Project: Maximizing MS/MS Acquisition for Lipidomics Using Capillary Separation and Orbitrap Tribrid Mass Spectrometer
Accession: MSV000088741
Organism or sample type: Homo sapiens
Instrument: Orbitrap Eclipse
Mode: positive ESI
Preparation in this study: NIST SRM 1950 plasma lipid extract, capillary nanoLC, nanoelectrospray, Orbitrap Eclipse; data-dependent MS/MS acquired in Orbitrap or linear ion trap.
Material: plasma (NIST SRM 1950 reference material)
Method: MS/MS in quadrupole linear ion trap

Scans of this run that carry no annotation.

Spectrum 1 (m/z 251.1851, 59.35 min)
235.1670:892 234.2700:58 233.9351:164 232.8150:48 228.9120:124 227.8770:48 223.9350:135 218.9040:55 210.0200:130 208.0041:108 207.1841:86 197.7940:59 196.0660:492 192.8681:172 191.0401:100 163.1150:121 153.8890:82 152.9371:79 151.0281:177 149.9980:295 149.1290:323 145.0830:88 139.9431:275 136.0760:64 122.9750:84 121.0470:88 107.0910:65 100.8950:330 98.9720:76 96.0260:71 88.9860:51 83.0911:61 68.9070:122 59.9180:312 58.9720:999 56.9581:628

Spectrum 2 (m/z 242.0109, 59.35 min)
230.1691:145 225.1460:223 224.1310:181 216.2281:332 215.8690:746 213.9211:250 207.1200:243 206.0630:97 199.8760:329 175.8810:513 175.1230:95 171.0821:173 167.8330:146 164.0180:124 159.8940:292 157.9980:855 152.1121:101 147.1031:98 139.9880:158 137.0050:172 136.1410:120 130.0520:108 126.0820:999 121.0161:315 119.1600:141 114.0960:416 100.0160:112 98.0101:245 97.0831:119 87.9990:374 86.0100:752 85.0490:288 83.0320:110 81.0750:181 56.9700:385 55.0700:112

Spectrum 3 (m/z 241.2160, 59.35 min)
223.0530:892 198.9850:235 195.0780:222 187.0731:155 184.9750:482 180.9901:272 163.1041:151 157.0040:315 153.0520:166 148.9320:161 141.1080:191 138.9091:152 137.0851:212 135.0090:377 129.0481:202 127.0651:197 123.0550:226 121.0490:307 114.0570:374 112.9190:342 111.1110:345 109.1451:336 104.8720:488 100.0080:246 97.1250:403 94.9090:170 93.1141:249 91.0530:184 84.9331:248 83.0940:671 81.0240:334 73.0290:220 70.9910:160 68.9950:904 56.9660:999 54.9461:530

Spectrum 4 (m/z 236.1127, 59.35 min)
219.9800:50 219.0300:999 217.9940:36 191.0901:33 180.1091:506 179.0750:187 171.0821:66 158.9030:35 140.9270:702 134.9481:91 132.9800:43 124.9181:39 123.1031:38 121.9621:47 120.9620:36 107.1090:54 105.0321:104 104.0601:245 101.9461:65 99.0840:33 95.0250:394 76.9500:157 71.0131:59 58.9671:84 58.0540:106 57.0470:662 55.9211:168 54.9040:49 43.0411:47

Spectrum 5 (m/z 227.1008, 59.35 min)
209.1371:78 123.0201:40 121.1430:52 109.0701:30 95.0040:51 83.0451:410 72.9361:170 69.0190:48 57.0230:53 54.9950:999

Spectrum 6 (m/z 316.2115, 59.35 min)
298.0990:418 281.1710:172 262.9800:252 260.1230:780 239.0420:186 236.2051:175 226.9540:288 226.1330:215 224.2080:138 216.0891:843 208.9050:161 203.8750:411 203.1181:643 186.0120:406 185.2161:203 177.0881:158 176.0670:159 168.9910:158 167.9671:139 150.9941:213 150.0861:690 148.9580:713 143.0360:167 140.0760:639 128.8761:138 123.0870:968 121.0991:501 116.9400:267 111.0920:248 109.1251:232 91.9340:291 90.8660:254 83.9890:160 68.9600:167 57.9041:185 56.9640:999

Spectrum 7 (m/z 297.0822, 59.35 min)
293.2780:77 284.0240:124 283.0950:85 282.0861:328 280.9860:148 280.3201:108 266.8780:78 242.2180:79 237.9411:135 233.2171:81 228.9490:213 228.0211:999 226.9801:666 226.2250:219 215.0901:114 185.0310:87 169.0151:140 162.1180:75 151.8750:112 137.0160:148 121.9420:114 111.0970:70 98.9970:295 97.0030:93 92.1210:219 90.9271:141 87.1130:88 84.9680:233 84.0670:129 83.0820:148 80.9600:215 75.0271:151 73.0160:226 59.0041:88 58.0401:145 56.9370:144

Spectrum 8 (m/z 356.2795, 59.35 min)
339.2271:45 303.9400:42 285.9970:999 285.0031:417 269.9930:93 268.8221:31 253.1430:70 176.0810:56 161.0820:112 153.1061:31 123.0890:43 114.0671:34 92.0370:139 91.0460:643 85.0160:78 84.0371:47 80.9910:67 72.9371:554 71.0110:80 68.9401:49

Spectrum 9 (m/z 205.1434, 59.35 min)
187.1430:133 177.1760:62 175.1451:33 164.0161:214 163.1320:99 162.8260:56 160.9590:47 158.9611:123 148.9420:999 147.0510:55 144.9871:142 135.1350:53 131.0570:95 124.0420:108 123.0831:254 121.0660:211 118.9670:59 117.0601:33 109.9101:39 107.0390:93 105.1050:110 101.0520:87 96.9911:30 95.1100:67 93.0211:93 87.0170:230 83.1050:76 81.0581:62 79.0140:30 69.0021:59 66.9801:40 65.0201:32 56.9530:189 54.9470:81

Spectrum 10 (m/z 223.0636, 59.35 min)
209.0220:36 197.2010:47 164.9810:32 147.0980:120 105.0301:588 99.0140:54 97.1360:31 95.1100:58 81.0591:318 78.9460:126 68.9830:75 56.9880:53 54.9151:999

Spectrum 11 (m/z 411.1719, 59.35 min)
407.0630:78 392.8530:70 376.2630:56 374.0271:95 369.3490:401 368.9800:138 367.1010:59 352.7030:58 342.7060:147 326.9810:999 317.3580:156 295.7631:83 291.1060:78 272.9060:113 265.9690:63 262.7650:56 261.2710:70 250.9250:62 249.0160:66 230.9861:302 229.7870:92 228.8941:94 224.8150:76 213.0541:125 206.0381:62 195.1180:74 189.2160:55 177.0150:108 164.9610:136 159.0130:67 127.0311:65 101.0060:55 88.9081:64 80.9710:55 69.0460:59 56.9091:101

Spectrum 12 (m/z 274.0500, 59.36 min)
256.2101:297 255.7740:81 230.1100:89 228.0160:76 220.0080:747 215.9370:110 214.8871:174 214.2030:96 202.1170:999 196.9651:168 188.0901:103 177.1510:129 175.0401:90 163.1580:165 157.0961:121 151.1140:168 143.0231:81 141.0781:295 136.9980:125 135.0030:102 133.1110:119 126.1680:119 121.8711:229 120.1100:79 109.0441:110 107.9340:74 105.8550:94 102.1321:178 99.0830:628 94.8550:119 90.0291:102 87.9380:185 82.9910:93 81.0070:101 56.9880:137 55.0570:88

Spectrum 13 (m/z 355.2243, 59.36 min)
285.0140:999 268.9810:179 91.1080:701 73.0411:673 57.0240:32

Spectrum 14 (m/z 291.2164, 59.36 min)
247.3031:35 237.2611:59 236.9270:40 222.0470:56 217.1371:31 179.0911:42 177.0731:64 149.1150:122 144.9170:33 138.9450:37 135.0101:62 123.0270:141 108.9970:45 101.0840:999 95.0601:44 70.8961:39 68.9971:36 58.9260:99

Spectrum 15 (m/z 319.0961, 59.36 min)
309.3390:37 309.0380:56 308.7141:77 302.1980:45 300.7610:63 273.2890:48 265.3070:49 258.3000:38 257.0100:40 241.1000:38 240.7550:42 237.0181:91 230.9320:53 227.8510:39 225.0550:303 218.8580:74 217.1071:57 208.8361:41 202.8770:53 200.0600:40 197.8000:45 196.9830:52 187.1831:50 174.9570:46 148.9980:52 134.9980:48 133.0570:79 121.0060:494 113.9840:46 109.0070:75 106.8860:37 98.9830:999 95.0860:155 89.0171:67 74.9240:40 56.9600:77

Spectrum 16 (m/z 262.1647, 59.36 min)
244.0750:271 233.0760:188 220.1470:370 217.8110:128 217.1611:127 216.8391:109 216.2061:234 209.0920:177 206.0620:142 203.9570:387 201.7770:134 199.0560:233 188.1681:175 183.8670:103 177.8810:114 171.8990:175 167.8190:128 162.9501:383 160.9990:194 159.9670:569 157.1910:138 156.8111:180 150.0581:126 147.8930:266 145.0510:142 132.0361:116 123.1460:140 121.0701:344 108.9751:449 99.0561:999 88.0100:125 80.9020:158 72.9980:108 71.0920:240 69.0210:198 54.9290:122

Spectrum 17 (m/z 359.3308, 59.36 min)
341.1110:82 324.9360:32 323.0690:31 271.1240:39 270.0990:170 269.0321:53 226.0180:35 206.9660:60 187.0391:43 176.9230:85 136.9720:30 123.0590:42 109.0730:31 100.1031:460 98.9650:999 94.9480:36 90.9640:62 72.9840:111 57.0310:50 54.9990:92

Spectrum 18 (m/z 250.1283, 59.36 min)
232.1031:677 231.7500:278 228.7910:312 221.9781:577 208.2670:120 205.9140:305 204.2380:213 203.8980:326 199.1720:129 193.9260:315 193.1370:208 190.1560:182 185.8760:123 176.9730:169 171.0750:152 162.0510:395 161.1570:376 148.1411:188 138.1690:224 119.1350:161 117.9960:711 105.1030:210 102.1051:150 101.1171:999 99.0980:371 93.0410:196 88.0730:219 87.1110:159 84.0440:222 80.9800:836 79.0220:246 71.0371:475 69.0221:219 58.9251:574 57.9220:170 55.0700:259

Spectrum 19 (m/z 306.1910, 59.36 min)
289.3470:42 261.3100:62 251.2000:87 247.2960:47 219.0240:62 213.0891:560 208.9300:48 200.9500:77 191.2060:79 189.1511:59 174.9381:51 173.0061:65 163.2020:111 160.1831:51 159.0351:81 148.9220:113 147.0011:55 144.9880:63 134.9721:67 132.9700:77 125.0191:101 120.9830:999 111.0710:67 109.0271:112 107.0690:45 101.0960:39 100.0920:48 99.0900:148 94.9880:93 90.9350:51 84.9991:45 83.0020:54 72.9151:43 69.0991:65 58.9500:95 56.8990:73

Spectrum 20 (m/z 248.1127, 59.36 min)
230.1511:601 225.2480:305 224.8990:509 224.0970:178 220.0401:223 204.0050:156 202.0360:300 190.1880:416 187.9210:293 177.9050:506 174.2120:189 167.0590:355 163.9320:553 159.9230:158 156.8780:219 154.9930:427 153.1471:999 148.8151:198 147.0930:277 144.9591:185 143.0381:369 138.1340:211 137.0291:191 134.9510:202 129.1220:306 127.1700:492 123.0680:275 122.0290:290 120.9670:423 116.0980:440 111.0350:464 107.9120:186 97.0590:209 85.9741:247 58.9280:223 56.8981:292

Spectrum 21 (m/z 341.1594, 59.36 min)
324.9840:431 323.1590:52 99.0031:486 91.0301:915 74.9551:30 73.0081:999 70.9580:31 57.0690:42 54.9130:61

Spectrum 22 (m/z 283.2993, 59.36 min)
142.0970:999 88.0561:379 56.9510:42 54.9390:136

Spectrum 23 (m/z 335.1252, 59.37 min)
318.9780:596 318.3430:570 308.1561:375 291.8570:274 289.2440:299 286.1591:260 285.2960:312 279.1830:238 262.9900:412 258.7761:291 252.7470:345 251.8810:278 243.7470:260 242.1160:255 238.8680:411 213.9380:436 205.0111:530 194.2280:250 193.2130:651 179.1810:247 177.1771:268 149.9101:492 142.9000:365 136.1680:783 128.0550:306 125.0820:316 122.8911:489 122.1140:574 121.0230:999 100.0480:479 96.9631:271 95.1020:445 90.8590:260 71.0291:701 68.9680:288 57.0161:985

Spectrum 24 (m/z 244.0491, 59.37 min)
225.9870:95 215.9940:115 198.1050:53 187.9621:40 180.0820:52 170.1530:52 163.1150:39 161.9320:38 159.9510:330 157.8681:55 140.9371:64 131.8890:41 130.0611:54 123.1421:31 121.0030:33 116.9091:34 114.0561:31 112.0150:90 102.9640:31 99.0420:40 97.0090:57 84.8690:103 83.1011:999 73.0640:166 68.9871:54 58.0220:47 54.9571:794

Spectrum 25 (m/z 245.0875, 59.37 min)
227.1840:202 222.0650:594 219.0950:100 216.9950:582 204.1320:500 199.2231:119 189.0450:137 184.9600:70 181.0461:92 178.9351:123 170.9300:111 163.0150:999 160.9551:695 160.1010:75 158.9500:129 148.9791:72 144.9420:654 140.0080:103 139.1130:102 135.0680:98 132.9951:89 120.9700:74 114.0320:80 107.0841:95 105.1340:94 99.0540:261 94.9931:189 93.0790:99 85.9491:162 84.1051:136 83.0520:121 81.0961:155 71.0851:85 68.9380:79 55.9790:116 54.9110:201

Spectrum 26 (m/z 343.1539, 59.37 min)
327.7550:55 326.9190:408 326.2321:78 297.1521:60 270.9951:104 269.2340:120 268.9180:79 265.0780:63 243.0370:108 231.1590:77 222.9920:100 220.1220:244 201.9650:244 183.8030:83 175.1330:59 168.9270:70 163.1100:999 161.0990:57 144.9220:97 123.1030:171 115.0290:112 105.0490:543 101.1270:56 99.1201:65 97.1360:82 95.0400:124 92.1270:176 91.0260:853 86.0090:78 85.0580:118 81.0790:55 75.0890:130 74.0110:216 73.0830:852 56.9420:228 54.9680:103

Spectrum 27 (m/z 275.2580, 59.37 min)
257.1260:999 247.1220:198 243.1241:119 230.1141:125 221.1260:95 217.0220:142 215.1350:217 204.8821:118 203.0310:151 201.1600:230 199.1601:104 196.9720:253 189.1000:365 186.9151:485 173.0580:161 163.0950:458 159.0790:301 158.1440:95 150.9021:113 149.0801:234 137.0190:297 135.1661:223 125.0870:130 122.9680:224 121.1581:327 119.1601:218 111.0670:97 109.1010:408 104.9170:435 97.0530:159 95.0760:365 88.8731:165 80.9930:108 70.9430:163 58.9280:212 56.9421:459

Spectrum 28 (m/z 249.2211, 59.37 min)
224.8931:88 222.0731:47 203.1130:109 193.0970:671 190.9811:68 189.0980:90 177.9080:51 174.9871:114 173.0360:47 171.0940:105 162.9820:49 161.1210:999 160.1030:87 158.8861:43 157.0830:74 149.0791:79 144.9230:45 139.0251:82 137.0180:121 133.1350:226 131.0610:60 123.0711:132 120.9470:94 118.1220:460 111.1380:45 109.0810:120 105.0890:127 97.1200:52 95.0140:131 81.0280:175 79.0920:43 71.0920:89 68.9621:56 58.9840:234 56.9451:447 54.9421:152

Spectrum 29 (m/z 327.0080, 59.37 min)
310.1711:51 252.2950:47 247.2620:30 239.1660:999 233.9250:110 233.0600:49 229.1990:63 226.9371:52 225.0410:229 221.0531:864 154.0320:47 132.9350:36 98.8931:216 95.9081:33 91.0700:115 83.1010:38 73.0050:74

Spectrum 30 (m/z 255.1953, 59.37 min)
237.1411:172 227.1111:102 219.0420:164 212.9970:200 211.0410:158 200.8490:101 199.0021:277 197.0251:126 191.1250:98 187.0470:129 173.1220:127 163.1131:111 156.8430:103 155.0451:107 148.9660:106 142.0300:149 139.1241:120 137.0811:113 135.0470:335 133.0470:99 121.1510:203 117.1141:168 114.1531:231 110.9011:121 109.0881:429 107.0120:184 98.9710:323 97.0020:314 94.8630:306 88.0471:122 85.0341:235 83.0720:334 71.0300:208 69.0310:650 57.0020:999 54.9741:304

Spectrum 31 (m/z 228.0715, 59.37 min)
218.0881:104 209.9281:129 200.0420:152 182.0680:83 150.9540:43 148.8870:64 144.9570:59 136.8530:55 133.0320:43 130.0770:42 127.8680:44 126.0211:61 124.0750:77 112.0690:43 109.0480:82 108.1040:115 107.1291:57 104.9990:75 98.9520:44 95.8940:42 95.0570:162 87.9930:241 85.0351:171 84.0310:428 82.9771:485 81.1120:82 73.9690:115 72.9840:358 71.0400:198 68.9071:50 67.0430:71 59.9330:383 57.9160:73 56.9940:373 55.9450:556 55.0010:999

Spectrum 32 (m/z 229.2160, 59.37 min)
211.0850:38 201.1121:61 182.9770:70 172.9981:33 150.9920:156 147.0511:51 144.8971:49 142.1150:35 141.0950:31 131.0120:37 121.1291:40 117.0100:31 115.0191:169 111.0151:113 109.0881:72 108.0000:715 104.9811:97 100.9460:61 100.0601:999 99.0680:44 97.0711:65 95.1300:94 88.0740:121 83.0430:121 81.0200:45 80.0910:31 70.0060:36 69.0010:261 66.9891:57 56.9361:104 55.9850:34 55.0000:187 42.9030:36

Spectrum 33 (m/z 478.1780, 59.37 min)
389.1600:64 371.1060:999 370.1400:177 369.2350:109 357.0890:78 354.9650:132 315.1100:152 301.0620:899 300.2120:144 299.8330:177 299.0180:429 297.1031:672 296.2990:119 295.8371:86 295.1100:242 284.8810:79 283.2390:79 282.8990:160 281.0351:59 241.0420:750 240.0260:212 238.9970:583 226.9940:577 226.0010:220 225.0290:589 223.0390:615 221.9990:165 221.0650:364 168.9730:208 168.0370:82 167.0161:546 150.9111:213 149.9200:178 148.9900:320 91.0640:224 72.9720:191

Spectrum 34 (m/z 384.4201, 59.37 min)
369.2390:235 366.8751:134 352.3930:148 341.2740:91 334.8981:75 327.0370:79 325.1310:100 285.1711:76 278.2920:69 274.2680:119 262.9700:71 254.1920:162 251.1091:82 245.1420:84 241.9301:114 232.2501:116 201.9150:106 199.2141:119 184.0880:69 181.1470:95 175.0860:161 158.9450:88 154.9651:120 153.0940:85 150.9860:110 128.8540:70 123.1081:78 110.9970:206 102.0810:468 97.1000:147 83.9541:84 83.1091:104 81.0100:98 58.9330:999 56.9800:221 54.9670:91

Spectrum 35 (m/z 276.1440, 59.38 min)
258.9400:67 252.7340:68 243.9230:64 241.1200:81 234.1340:219 231.0970:119 230.1451:78 227.9531:67 223.1321:72 221.9500:841 221.0061:102 218.2250:124 217.0810:187 205.0461:142 204.1510:999 203.8030:149 195.1220:95 193.9051:72 191.0460:96 186.9450:65 185.1601:129 177.0430:205 173.0620:147 163.0850:69 161.9111:84 160.9130:232 151.0890:80 142.0831:137 131.9190:81 121.0821:163 105.0440:92 99.0411:983 80.8970:115 70.8880:65 68.9480:64 67.9900:86

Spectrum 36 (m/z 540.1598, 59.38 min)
530.9700:208 508.4730:179 507.0511:405 489.9630:102 480.1480:135 473.2010:141 465.6790:104 463.8470:117 458.3960:109 442.0141:117 437.8510:182 435.9950:187 420.9840:222 419.1750:401 405.2790:297 387.3320:126 381.3920:124 362.3990:115 358.3290:172 355.7280:139 347.2740:110 341.0641:216 322.1340:122 302.9330:284 301.9170:697 301.3010:208 300.8541:999 300.0430:268 299.1320:619 297.1320:122 225.0630:149 169.0771:176 166.0680:104 150.1011:180 149.0930:101 136.0760:174

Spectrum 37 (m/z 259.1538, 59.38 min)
240.9241:383 231.0041:175 217.0470:169 214.9700:999 213.0810:368 199.0340:106 194.9081:248 185.0980:256 182.8740:236 177.0790:218 174.9971:418 172.9350:269 166.9180:158 163.1070:208 160.9170:230 158.9890:784 157.0160:110 155.0981:106 149.1790:365 146.9581:117 142.0520:374 129.9770:167 129.0350:549 127.9141:151 123.0530:209 121.0031:121 114.9791:145 112.0091:109 111.0760:261 100.9831:342 98.9741:159 95.0310:185 69.0710:111 56.9720:322 54.9700:294 44.9280:108

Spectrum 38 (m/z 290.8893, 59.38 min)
272.9690:442 263.9510:185 249.1671:264 245.2070:95 244.1700:119 227.0350:300 221.8951:83 219.2210:141 218.8020:89 218.0321:118 216.8841:134 200.1151:97 178.9080:240 175.1840:111 162.0651:101 161.0540:81 157.0141:163 151.1440:80 148.9430:136 147.1940:93 145.1240:122 141.8311:85 137.0600:154 134.8701:144 127.0161:135 120.9900:999 105.0591:172 101.0430:264 94.9930:103 82.9771:211 73.0580:130 70.9830:127 64.9561:124 58.8891:537 56.9780:650 55.0141:129

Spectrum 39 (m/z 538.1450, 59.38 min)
520.9570:62 505.5070:69 504.9900:223 416.9610:433 416.1740:53 415.7560:52 414.7860:74 361.1460:145 356.2050:39 346.8630:181 345.7751:33 344.9770:81 343.0650:32 323.8030:32 310.8280:30 302.9120:31 301.0670:999 300.3560:110 299.9290:405 299.0081:811 282.9950:196 281.8650:31 280.9191:128 241.0151:66 239.1171:52 224.0920:49 223.1270:202 168.9810:54 167.0141:205 150.8910:71 150.0761:62 148.9150:141 92.9910:58 91.0761:52 73.0451:54

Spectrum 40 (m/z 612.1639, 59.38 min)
565.3390:47 494.0851:40 491.0260:65 467.4250:37 450.3671:36 446.0390:58 436.7330:48 424.2570:49 421.0360:109 419.0150:51 372.9071:92 357.6540:61 357.1360:999 356.3481:101 355.9320:295 355.0730:646 354.1591:35 321.3770:34 302.9290:58 300.8110:92 299.7820:84 298.9690:279 287.0680:126 285.8990:63 284.9641:267 270.8840:45 241.1320:140 240.1441:50 239.1440:148 225.0771:71 222.9740:155 221.2330:59 197.0620:37 166.8901:34 90.9570:51 74.9880:48
